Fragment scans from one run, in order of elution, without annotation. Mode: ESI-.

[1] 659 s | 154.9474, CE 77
Very strong, above 70% of base peak at m/z 154.9475.
Strong, 30-70% at m/z 59.0139.
Medium, 10-30% at m/z 76.9701.
Weak, below 10% at m/z 94.9806.

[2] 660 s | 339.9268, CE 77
Very strong, above 70% of base peak at m/z 61.9883.
Weak, below 10% at m/z 79.9573.

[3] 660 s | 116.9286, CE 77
Very strong, above 70% of base peak at m/z 116.9286.
Strong, 30-70% at m/z 99.9258.

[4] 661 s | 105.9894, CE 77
Very strong, above 70% of base peak at m/z 59.9966.
Medium, 10-30% at m/z 105.9894.
Weak, below 10% at m/z 81.0701.

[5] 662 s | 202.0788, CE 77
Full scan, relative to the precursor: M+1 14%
Very strong, above 70% of base peak at m/z 137.9409.
Strong, 30-70% at m/z 66.0097; 117.9288; 159.0094.
Medium, 10-30% at m/z 70.0976.

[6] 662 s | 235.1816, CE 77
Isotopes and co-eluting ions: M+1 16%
Very strong, above 70% of base peak at m/z 235.1817.
Strong, 30-70% at m/z 121.0408.
Medium, 10-30% at m/z 76.9700.
Weak, below 10% at m/z 61.9883; 154.9477; 156.9441; 179.1188; 192.9032; 216.9101; 216.9391.

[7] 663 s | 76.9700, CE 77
Very strong, above 70% of base peak at m/z 76.9701.
Weak, below 10% at m/z 59.9673.

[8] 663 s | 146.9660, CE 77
Very strong, above 70% of base peak at m/z 61.9884.

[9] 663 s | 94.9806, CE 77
Very strong, above 70% of base peak at m/z 76.9701.
Strong, 30-70% at m/z 94.9806.

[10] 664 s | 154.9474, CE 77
Very strong, above 70% of base peak at m/z 59.0139; 154.9475.
Medium, 10-30% at m/z 76.9701.
Weak, below 10% at m/z 94.9805.

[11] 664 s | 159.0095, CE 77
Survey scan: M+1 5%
Very strong, above 70% of base peak at m/z 119.0170; 159.0095.
Strong, 30-70% at m/z 76.9701.
Medium, 10-30% at m/z 60.9753; 116.9401; 129.0558.
Weak, below 10% at m/z 59.9918; 75.9624; 93.9815; 109.9418.

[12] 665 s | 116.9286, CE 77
Very strong, above 70% of base peak at m/z 116.9286.
Strong, 30-70% at m/z 99.9258.

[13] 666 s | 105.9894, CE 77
Very strong, above 70% of base peak at m/z 59.9966.
Strong, 30-70% at m/z 105.9895.
Weak, below 10% at m/z 45.9934.

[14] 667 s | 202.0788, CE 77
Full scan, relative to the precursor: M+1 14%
Very strong, above 70% of base peak at m/z 137.9408; 159.0098.
Strong, 30-70% at m/z 56.0268; 61.9886; 66.0100; 200.0038.
Medium, 10-30% at m/z 84.8842; 184.0761.

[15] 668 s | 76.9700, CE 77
Very strong, above 70% of base peak at m/z 76.9701.
Weak, below 10% at m/z 59.9673.

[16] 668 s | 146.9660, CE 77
Very strong, above 70% of base peak at m/z 61.9883.

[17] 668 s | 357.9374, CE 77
Very strong, above 70% of base peak at m/z 61.9883.
Weak, below 10% at m/z 274.8816; 276.9321.

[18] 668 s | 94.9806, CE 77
Very strong, above 70% of base peak at m/z 76.9701; 94.9806.

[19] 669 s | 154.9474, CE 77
Very strong, above 70% of base peak at m/z 59.0139; 154.9475.
Medium, 10-30% at m/z 76.9701.
Weak, below 10% at m/z 94.9807.

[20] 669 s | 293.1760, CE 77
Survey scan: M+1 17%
Very strong, above 70% of base peak at m/z 221.1548; 236.1055.
Strong, 30-70% at m/z 220.1470; 274.8810.
Medium, 10-30% at m/z 126.9048; 214.9141; 232.9247; 293.1792.
Weak, below 10% at m/z 71.0140; 96.9602.

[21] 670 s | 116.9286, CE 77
Very strong, above 70% of base peak at m/z 116.9286.
Strong, 30-70% at m/z 99.9258.

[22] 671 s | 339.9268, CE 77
Very strong, above 70% of base peak at m/z 61.9884.
Medium, 10-30% at m/z 79.9575.
Weak, below 10% at m/z 183.0125.

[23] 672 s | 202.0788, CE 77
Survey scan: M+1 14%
Very strong, above 70% of base peak at m/z 137.9408.
Strong, 30-70% at m/z 61.9884; 62.9532; 66.0099; 146.8636; 159.0096; 178.8960.

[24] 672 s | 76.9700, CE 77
Very strong, above 70% of base peak at m/z 76.9701.
Weak, below 10% at m/z 59.9674.

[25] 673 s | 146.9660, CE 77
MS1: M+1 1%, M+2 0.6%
Very strong, above 70% of base peak at m/z 61.9884.

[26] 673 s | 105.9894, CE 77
Very strong, above 70% of base peak at m/z 59.9966.
Medium, 10-30% at m/z 105.9895.

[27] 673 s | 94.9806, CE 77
Very strong, above 70% of base peak at m/z 76.9701.
Strong, 30-70% at m/z 94.9806.

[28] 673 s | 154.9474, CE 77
Very strong, above 70% of base peak at m/z 59.0139; 154.9475.
Medium, 10-30% at m/z 76.9701.

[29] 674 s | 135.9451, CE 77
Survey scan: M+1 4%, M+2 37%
Very strong, above 70% of base peak at m/z 109.9421; 135.9452.

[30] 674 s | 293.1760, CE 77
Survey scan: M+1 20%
Very strong, above 70% of base peak at m/z 221.1548; 236.1055.
Strong, 30-70% at m/z 220.1469; 274.8811.
Medium, 10-30% at m/z 126.9050; 214.9140; 232.9251; 275.8802; 293.1788.
Weak, below 10% at m/z 96.9603.

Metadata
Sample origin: Mus musculus
MS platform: Thermo orbitrap exploris 240
Sample: material: differentiated brown adipocytes; genotype: control (empty vector); time: 2 h; treatment: 13C-labelled BCAA (Leu, Ile, Val) tracer; Cell; chromatography: HILIC; ACQUITY UPLC BEH Amide (100 × 2.1mm, 1.7um)
Study: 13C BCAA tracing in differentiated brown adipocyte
